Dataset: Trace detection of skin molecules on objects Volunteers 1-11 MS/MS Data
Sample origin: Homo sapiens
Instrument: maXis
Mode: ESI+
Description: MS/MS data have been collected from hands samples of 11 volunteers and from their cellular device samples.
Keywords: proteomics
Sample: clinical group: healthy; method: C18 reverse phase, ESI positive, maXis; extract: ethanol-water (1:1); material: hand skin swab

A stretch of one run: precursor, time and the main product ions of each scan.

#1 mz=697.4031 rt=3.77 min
Faint [≤ 15 %] at m/z 129.1002, 159.0685, 175.0955, 221.1376, 277.1046, 337.2089, 355.1472, 398.7436, 412.8983, 431.8217, 505.7577, 523.9117, 557.8963, 571.6503, 575.5085, 582.0109, 587.9372, 655.3502, 656.3505, 672.8085, 679.4229.
Intense [> 50 %] at m/z 697.3983.

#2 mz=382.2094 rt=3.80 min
Faint [≤ 15 %] at m/z 133.0827, 155.0953, 175.0930, 178.1113, 210.1109, 223.0139, 250.1997, 252.1129, 263.1320, 267.1671, 288.8879, 293.2242, 304.0850, 313.0389, 316.0902, 321.1669, 331.2099, 357.0766, 357.2382, 376.2386, 379.6992.
Intense [> 50 %] at m/z 382.2058.

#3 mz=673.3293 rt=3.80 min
Faint [≤ 15 %] at m/z 132.0525, 133.0860, 151.0549, 163.1124, 177.1199, 253.2225, 299.9133, 307.1516, 351.1148, 355.1700, 419.2596, 508.8130, 559.0858, 581.2932, 587.3349, 613.3263, 617.0309, 621.1829, 629.8629, 649.3635, 670.8758.
Intense [> 50 %] at m/z 673.3267.

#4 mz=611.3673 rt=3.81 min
Intense [> 50 %] at m/z 110.0653, 131.0920, 248.0901, 279.0981, 283.1463, 307.1307, 311.1697, 352.2785, 413.2582, 415.1891, 448.2298, 454.8735, 467.1118, 550.0558, 553.5223, 555.3206, 565.9586, 568.2604, 575.5756, 584.1003, 600.5478, 602.0889.

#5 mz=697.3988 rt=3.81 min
Moderate [15–50 %] at m/z 245.0576, 260.7339, 291.8296, 310.2267, 334.0974, 335.0068, 369.2884, 388.8965, 462.1645, 479.9263, 545.3036, 606.6508, 635.7315, 653.2667, 662.1571, 664.3340, 673.9908, 694.4094.
Intense [> 50 %] at m/z 486.3745, 665.2211, 695.3349, 697.4018.

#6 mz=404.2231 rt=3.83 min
Faint [≤ 15 %] at m/z 110.0653, 164.0893, 186.1117, 188.1031, 189.1055, 195.0370, 203.9356, 233.0747, 251.1254, 284.9396, 288.1818, 291.1640, 299.1938, 331.2244, 339.2611, 375.1476, 381.1655, 385.1794, 392.8009.
Intense [> 50 %] at m/z 404.2183.

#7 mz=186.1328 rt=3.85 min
Moderate [15–50 %] at m/z 84.9682, 125.9826, 127.0969, 129.0843, 143.9966, 145.1017, 147.0725, 147.1111, 155.0381, 162.0016, 168.1469.
Intense [> 50 %] at m/z 163.1160, 186.1308.

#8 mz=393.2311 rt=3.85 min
Moderate [15–50 %] at m/z 102.0639, 129.0899, 144.0730, 167.0731, 268.0779, 359.2141.
Intense [> 50 %] at m/z 85.0641, 133.0866, 168.9990, 208.1204, 209.9665, 210.1163, 211.1209, 222.1383, 254.1441, 357.8320, 361.1958, 361.7100, 369.1865, 373.1736, 391.1703, 393.2303.

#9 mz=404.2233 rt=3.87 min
Faint [≤ 15 %] at m/z 89.0585, 89.0755, 105.0369, 124.0811, 129.0955, 133.0882, 155.1013, 168.1080, 177.1073, 199.1242, 221.1367, 242.9663, 251.0777, 282.9049, 382.6573, 390.9576, 393.2267, 396.2647, 401.7019, 401.7132, 402.2456.
Intense [> 50 %] at m/z 404.2191.

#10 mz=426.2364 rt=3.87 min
Faint [≤ 15 %] at m/z 89.0568, 124.0744, 127.1079, 138.0520, 142.0485, 217.0981, 237.0872, 243.1213, 288.2015, 316.8609, 317.8813, 339.2275, 369.1883, 371.2586, 394.6747, 400.6954, 403.6589, 413.4556, 415.2328, 422.8175, 423.7299.
Intense [> 50 %] at m/z 426.2342.

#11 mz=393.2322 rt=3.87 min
Moderate [15–50 %] at m/z 85.0396, 87.0524, 117.0908, 129.0910, 147.0507, 149.1005, 164.0864, 199.1242, 246.8444, 254.1439, 254.9975, 301.1643, 302.8925, 368.3709, 369.1853, 369.6814, 371.1935, 391.4739.
Intense [> 50 %] at m/z 144.0800, 166.0910, 177.1090, 188.1010.

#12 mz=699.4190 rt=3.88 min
Faint [≤ 15 %] at m/z 305.2508, 371.1436, 589.9877, 591.3364, 649.0176, 672.1423, 681.8035, 687.2256.
Moderate [15–50 %] at m/z 220.0562, 230.9731, 231.1381, 287.1221, 499.1456, 515.1664, 535.8969, 539.1107, 578.3358, 592.8850, 695.8029, 697.0677, 697.4039.
Intense [> 50 %] at m/z 699.4135.

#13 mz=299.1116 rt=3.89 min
Faint [≤ 15 %] at m/z 96.9771, 135.0494, 151.0742, 169.0507, 172.9989, 179.1051, 183.0203, 211.0746, 224.9393, 231.8069, 238.8761, 239.2358, 255.1056, 257.2490, 258.2569, 264.9640, 270.0646, 275.2600, 276.9487, 278.9814, 281.1281.
Intense [> 50 %] at m/z 299.1103.

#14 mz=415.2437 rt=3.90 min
Moderate [15–50 %] at m/z 89.0593, 148.9161, 241.0543, 350.9279.
Intense [> 50 %] at m/z 133.0842, 164.0890, 166.0848, 208.0658, 208.1289, 219.1308, 232.1265, 252.1441, 297.1534, 298.1691, 299.1143, 301.0207, 328.1111, 389.8378, 395.2401, 412.7241, 413.1776, 415.2399.

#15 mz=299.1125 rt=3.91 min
Faint [≤ 15 %] at m/z 103.0711, 118.0830, 127.9615, 195.9100, 196.7879, 216.0827, 221.7620, 230.9267, 233.0714, 241.0853, 242.1054, 245.9174, 255.1280, 257.2451, 258.2475, 260.8397, 270.1203, 272.1803, 282.2466, 283.1327, 288.9282.
Intense [> 50 %] at m/z 299.1096.

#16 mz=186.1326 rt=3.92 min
Moderate [15–50 %] at m/z 75.0359, 83.0885, 85.1039, 88.0313, 93.0343, 100.0586, 125.9882, 127.9638, 128.0965, 129.0866, 143.9322, 143.9966, 145.9315, 151.9949, 164.1194, 165.0050, 166.9575, 169.0895, 180.8529.
Intense [> 50 %] at m/z 145.1046, 163.1158, 186.1319.

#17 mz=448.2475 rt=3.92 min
Faint [≤ 15 %] at m/z 133.0897, 173.1115, 218.1135, 232.1220, 245.1695, 251.0905, 292.9822, 366.8651, 381.7245, 386.4760, 413.6623, 413.8848, 414.8605, 428.2416, 437.2485, 445.2364.
Moderate [15–50 %] at m/z 155.0951, 199.1300, 424.3365, 434.2054, 445.7426.
Intense [> 50 %] at m/z 448.2491.

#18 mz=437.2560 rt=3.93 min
Intense [> 50 %] at m/z 102.0640, 129.1002, 135.0957, 144.0730, 157.0855, 166.0916, 188.1002, 189.1026, 196.0102, 197.1033, 199.1262, 208.1226, 209.1144, 230.1355, 233.0775, 329.8320, 347.1715, 355.2371, 360.8708, 397.2198, 434.6946, 435.2421.

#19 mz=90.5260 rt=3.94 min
Moderate [15–50 %] at m/z 79.5147, 81.5197.
Intense [> 50 %] at m/z 79.0180, 88.0232, 90.5231.

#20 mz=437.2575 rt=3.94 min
Moderate [15–50 %] at m/z 133.0816, 136.0567, 144.0778, 166.0875, 178.1138, 189.1026, 190.8378, 221.1448, 252.1513, 254.1427, 258.1389, 271.0658, 276.1551, 307.0991, 351.0213, 364.8185, 371.1019, 415.2211, 428.1593, 435.2338.
Intense [> 50 %] at m/z 89.0618, 232.1298.

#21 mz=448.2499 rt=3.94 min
Faint [≤ 15 %] at m/z 76.9360, 87.0413, 117.0909, 129.0880, 155.1125, 168.1031, 177.1145, 214.1138, 338.1407, 388.1905, 412.4092, 431.1193, 445.7737.
Moderate [15–50 %] at m/z 102.0700, 133.0908, 233.0714, 298.1693, 312.9084, 400.7794, 413.2094, 445.2364.
Intense [> 50 %] at m/z 448.2454.

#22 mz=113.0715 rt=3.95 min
Intense [> 50 %] at m/z 86.0635, 94.8792, 113.0739.

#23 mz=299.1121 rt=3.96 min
Faint [≤ 15 %] at m/z 89.0568, 209.0741, 211.0573, 216.9166, 257.2384, 271.0821, 272.2195, 283.1393, 284.1877, 284.8621, 286.0617, 290.1430, 292.0875, 292.7609, 297.1124, 297.2358.
Intense [> 50 %] at m/z 299.1097.

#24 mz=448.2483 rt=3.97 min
Moderate [15–50 %] at m/z 128.9556, 177.1131, 183.1011, 210.1222, 221.1345, 274.1492, 320.1835, 337.3767, 355.1433, 360.9614, 361.8575, 389.2412, 431.2307, 433.2857, 445.6644.
Intense [> 50 %] at m/z 232.1280, 254.1409, 290.1498, 416.9573, 439.9808, 445.7409, 448.2483.

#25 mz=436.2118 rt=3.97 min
Moderate [15–50 %] at m/z 144.0808, 168.1056, 173.1193, 175.0848, 188.1041, 207.0487, 235.1254, 249.8691, 252.1410, 303.1766, 325.9208, 345.0365, 346.1124, 349.1754, 370.1981, 375.1972, 395.0702, 395.2086, 405.2351, 413.6905, 424.6847.
Intense [> 50 %] at m/z 436.2079.

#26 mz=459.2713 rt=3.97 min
Moderate [15–50 %] at m/z 379.7801, 427.2461.
Intense [> 50 %] at m/z 100.9958, 133.0874, 144.0777, 148.0751, 188.1016, 207.0573, 210.1222, 228.1514, 232.1220, 254.1345, 264.0842, 277.1077, 277.1408, 287.1358, 349.1769, 354.0572, 357.8470, 383.9893, 391.1978, 396.1145.

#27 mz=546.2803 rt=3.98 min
Intense [> 50 %] at m/z 80.0547, 89.0579, 133.0850, 144.0753, 155.0978, 188.1083, 199.7619, 205.0303, 232.1280, 254.1314, 255.1470, 322.8010, 331.1914, 342.1609, 346.1753, 498.1733, 507.7900, 533.2715, 543.2687, 543.3262, 544.3011, 546.2811.

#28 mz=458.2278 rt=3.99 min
Moderate [15–50 %] at m/z 89.0591, 124.0850, 155.1035, 159.0984, 177.1136, 186.1060, 188.1043, 195.0578, 210.1272, 232.1280, 243.1596, 254.1391, 278.1017, 292.8152, 320.6890, 327.1679, 392.2054, 415.8655, 438.2220, 438.7301, 449.7378.
Intense [> 50 %] at m/z 458.2226.

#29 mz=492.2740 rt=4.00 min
Moderate [15–50 %] at m/z 107.0440, 107.0749, 144.0801, 177.1091, 190.9943, 192.0788, 208.0515, 217.0953, 285.1508, 291.1364, 297.0780, 299.1108, 308.0372, 384.1997, 415.8128, 430.3306, 470.2068, 473.9144, 474.5814, 489.7922, 490.3029.
Intense [> 50 %] at m/z 492.2710.

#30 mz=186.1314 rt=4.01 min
Faint [≤ 15 %] at m/z 128.9510, 132.9107, 139.8619.
Moderate [15–50 %] at m/z 90.1166, 99.0603, 105.9438, 121.1039, 127.0957, 141.0027, 143.9941, 145.0006, 145.1075, 145.9337, 162.0074, 163.9430, 164.1163, 167.0627, 168.0719, 169.1152, 181.1213.
Intense [> 50 %] at m/z 163.1148, 186.1313.

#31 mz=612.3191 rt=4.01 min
Faint [≤ 15 %] at m/z 83.0486, 89.0568, 137.0583, 166.0899, 197.0416, 227.0561, 232.1309, 253.1303, 348.1056, 349.1677, 364.1574, 403.9986, 430.7266, 489.6864, 535.4365, 567.8375, 586.6688, 587.6712, 603.8068, 609.6954, 610.5847.
Intense [> 50 %] at m/z 612.3135.

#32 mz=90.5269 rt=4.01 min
Intense [> 50 %] at m/z 88.1469, 88.1675.

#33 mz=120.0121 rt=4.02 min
Moderate [15–50 %] at m/z 102.0076.
Intense [> 50 %] at m/z 101.9474, 120.0126.

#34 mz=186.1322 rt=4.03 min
Faint [≤ 15 %] at m/z 89.0417, 125.9422, 145.0053, 161.9608, 162.0038, 162.0342, 164.1118, 175.0741.
Moderate [15–50 %] at m/z 99.0642, 106.0769, 115.9785, 127.0946, 139.0140, 143.9959, 145.1053, 163.1450, 163.9946, 169.0298, 180.0217, 181.1234, 186.1308.
Intense [> 50 %] at m/z 163.1133.

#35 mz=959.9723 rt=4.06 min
Moderate [15–50 %] at m/z 309.1196, 340.0627, 369.1075, 383.2055, 415.1147, 607.9622, 615.8684, 633.8002, 674.2003, 688.6331, 742.6750, 790.9361, 792.2679, 801.5374, 828.8329, 894.6431, 917.8071, 940.4314, 955.2432, 956.5222, 956.5778.
Intense [> 50 %] at m/z 959.9612.

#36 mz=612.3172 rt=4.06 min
Moderate [15–50 %] at m/z 144.0750, 177.1220, 189.0556, 197.0285, 207.7844, 221.1400, 235.7963, 242.0553, 265.1578, 341.0170, 350.8714, 388.6873, 429.2331, 469.0680, 484.8651, 486.9301, 581.1124.
Intense [> 50 %] at m/z 133.0856, 155.0997, 188.1079, 562.2910, 612.3120.

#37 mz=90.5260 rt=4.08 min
Faint [≤ 15 %] at m/z 79.5163, 81.5241.
Moderate [15–50 %] at m/z 82.7878, 88.5269, 90.5294.
Intense [> 50 %] at m/z 79.0177, 88.0228.

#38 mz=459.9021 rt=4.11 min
Moderate [15–50 %] at m/z 87.0431, 89.0586, 102.0699, 117.0972, 124.0833, 166.0924, 177.1157, 188.1064, 192.0650, 199.7843, 233.0727, 238.0989, 249.0711, 275.1246, 412.8613, 423.2388, 426.2269, 435.2542, 437.8680, 457.8948, 458.2298.
Intense [> 50 %] at m/z 459.8998.

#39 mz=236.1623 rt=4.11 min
Moderate [15–50 %] at m/z 170.9514, 188.9739, 200.9244, 212.9975, 215.0283, 215.1654, 217.0307.
Intense [> 50 %] at m/z 219.1160, 236.1596.

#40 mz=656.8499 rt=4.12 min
Moderate [15–50 %] at m/z 107.9699, 144.0728, 166.0899, 190.1267, 198.0844, 231.1622, 243.1489, 353.1817, 462.1293, 554.2468, 653.0469, 654.8932.
Intense [> 50 %] at m/z 133.0884, 179.0199, 232.1339, 319.1663, 323.8450, 365.6695, 514.3677, 523.3285, 654.3660, 656.8504.

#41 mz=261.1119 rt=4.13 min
Faint [≤ 15 %] at m/z 173.0406, 240.0762, 243.0840.
Moderate [15–50 %] at m/z 154.1255, 218.8952.
Intense [> 50 %] at m/z 261.1088.

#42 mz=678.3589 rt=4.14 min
Moderate [15–50 %] at m/z 143.0672, 167.0730, 188.0999, 197.0164, 199.1241, 210.1162, 211.1004, 219.1189, 293.1112, 321.1911, 322.0828, 384.4177, 388.8250, 482.3901, 536.8686, 546.8686, 651.5279, 661.0302, 675.8907.
Intense [> 50 %] at m/z 454.7961, 676.3694, 678.3618.

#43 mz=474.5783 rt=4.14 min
Moderate [15–50 %] at m/z 133.0851, 147.0458, 155.0949, 174.0677, 179.1076, 188.1054, 199.1213, 210.1169, 223.0965, 233.1362, 261.1050, 276.1581, 289.8989, 311.0988, 314.8778, 330.3808, 342.1679, 351.1699, 452.1025, 472.5729, 472.9144.
Intense [> 50 %] at m/z 474.5739.

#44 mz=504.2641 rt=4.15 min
Moderate [15–50 %] at m/z 89.0575, 111.0753, 124.0833, 133.0857, 133.1103, 144.0801, 166.0922, 185.0818, 188.1016, 189.0943, 243.1617, 277.1076, 329.1508, 331.1406, 354.1843, 359.1707, 487.5455, 487.8530, 493.6600, 495.9251.
Intense [> 50 %] at m/z 501.9095, 504.2573.

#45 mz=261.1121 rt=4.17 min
Faint [≤ 15 %] at m/z 77.0807, 124.0080, 125.9267, 132.9886, 191.0767, 198.9586, 198.9811, 200.9301, 213.9739, 219.0983, 221.0397, 221.1551, 227.9546, 236.9494, 237.9086, 237.9455, 237.9792, 238.0774, 239.0174, 239.9592, 243.2236.
Intense [> 50 %] at m/z 261.1089.

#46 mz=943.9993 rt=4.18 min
Moderate [15–50 %] at m/z 147.0675, 209.0739, 275.0619, 331.1513, 344.8848, 401.1175, 413.1281, 435.1960, 453.8424, 593.6989, 677.6397, 694.7487, 698.8857, 744.1619, 752.8953, 753.4138, 783.2650, 806.4899, 844.7417, 851.1877, 890.5859.
Intense [> 50 %] at m/z 943.9976.

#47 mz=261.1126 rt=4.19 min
Faint [≤ 15 %] at m/z 107.0872, 137.0630, 139.8361, 139.9655, 200.8991, 200.9696, 203.9353, 215.1042, 218.1221, 225.7693, 244.9233, 254.9499.
Intense [> 50 %] at m/z 261.1110.

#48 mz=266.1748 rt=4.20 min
Faint [≤ 15 %] at m/z 154.0886, 193.0807.
Moderate [15–50 %] at m/z 95.0827, 130.9985, 155.1792, 221.1522, 247.1101, 249.1433, 255.7858, 260.1878.
Intense [> 50 %] at m/z 266.1752.

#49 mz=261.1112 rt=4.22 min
Faint [≤ 15 %] at m/z 95.9730, 111.0858, 116.0023, 149.0691, 152.9526, 180.9572, 180.9893, 207.9110, 211.9974, 213.1428, 216.9635, 224.9573, 230.1325, 239.0668, 242.1178, 245.1508, 245.9891, 247.1103, 256.0723, 259.1368, 259.2937.
Intense [> 50 %] at m/z 261.1119.

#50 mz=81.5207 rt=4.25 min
Intense [> 50 %] at m/z 79.0179.

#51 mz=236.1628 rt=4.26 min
Moderate [15–50 %] at m/z 188.9660, 212.9804, 215.0375, 219.1017, 219.1812, 223.0821.
Intense [> 50 %] at m/z 236.1627.

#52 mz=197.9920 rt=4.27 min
Faint [≤ 15 %] at m/z 100.9360, 176.1314.
Moderate [15–50 %] at m/z 135.9456, 140.0458, 144.9865, 157.9618, 158.0118, 158.9633, 169.1078, 174.9904, 180.9467, 188.0240, 192.9828, 197.9924.
Intense [> 50 %] at m/z 156.9603, 174.9708, 176.9758.

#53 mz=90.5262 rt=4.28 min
Faint [≤ 15 %] at m/z 83.5643, 88.8094.
Moderate [15–50 %] at m/z 81.5207, 87.4669, 87.8094, 87.9362, 88.7157, 90.5274.
Intense [> 50 %] at m/z 79.0174, 88.0249.

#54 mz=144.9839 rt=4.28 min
Moderate [15–50 %] at m/z 84.9628, 104.0099, 121.9799, 124.9735, 125.9895, 126.1301, 131.9611, 133.9770, 140.0269.
Intense [> 50 %] at m/z 121.9606, 122.0194.

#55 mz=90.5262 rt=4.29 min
Faint [≤ 15 %] at m/z 79.1922, 79.4596, 79.7453, 80.3111.
Moderate [15–50 %] at m/z 88.0235, 88.5227.
Intense [> 50 %] at m/z 79.0178.

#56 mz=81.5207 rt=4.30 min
Faint [≤ 15 %] at m/z 79.0719.
Intense [> 50 %] at m/z 79.0176.

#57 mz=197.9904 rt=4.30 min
Faint [≤ 15 %] at m/z 95.9925.
Moderate [15–50 %] at m/z 84.9571, 91.9936, 112.0416, 128.9487, 133.1080, 134.1264, 135.1141, 140.9720, 146.9663, 156.9583, 158.9580, 175.9701, 176.9768, 183.9957, 184.1009, 189.0259, 190.9641.
Intense [> 50 %] at m/z 174.9764.

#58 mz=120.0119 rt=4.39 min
Moderate [15–50 %] at m/z 96.9967, 102.9782.
Intense [> 50 %] at m/z 120.0121.

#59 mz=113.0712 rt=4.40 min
Intense [> 50 %] at m/z 86.0609, 100.0308, 101.0098, 113.0690.

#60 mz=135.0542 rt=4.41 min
Faint [≤ 15 %] at m/z 91.8620, 93.0745, 97.9943, 102.8853, 124.0434.
Intense [> 50 %] at m/z 135.0522.

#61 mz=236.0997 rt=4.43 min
Moderate [15–50 %] at m/z 107.0832, 155.9981, 162.1080, 167.9149, 171.1025, 183.9230, 188.0266, 191.0412, 204.1116, 209.0052, 213.9160, 225.1752, 228.0555, 230.0391.
Intense [> 50 %] at m/z 125.0993, 200.9529, 236.0991.

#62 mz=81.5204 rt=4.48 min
Moderate [15–50 %] at m/z 79.5199.
Intense [> 50 %] at m/z 79.0171.

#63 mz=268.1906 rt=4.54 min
Moderate [15–50 %] at m/z 236.1786.
Intense [> 50 %] at m/z 85.1020, 95.0807, 99.1197, 123.0773, 133.0919, 156.9682, 157.0828, 229.2220, 244.9607, 250.1866, 251.1723.
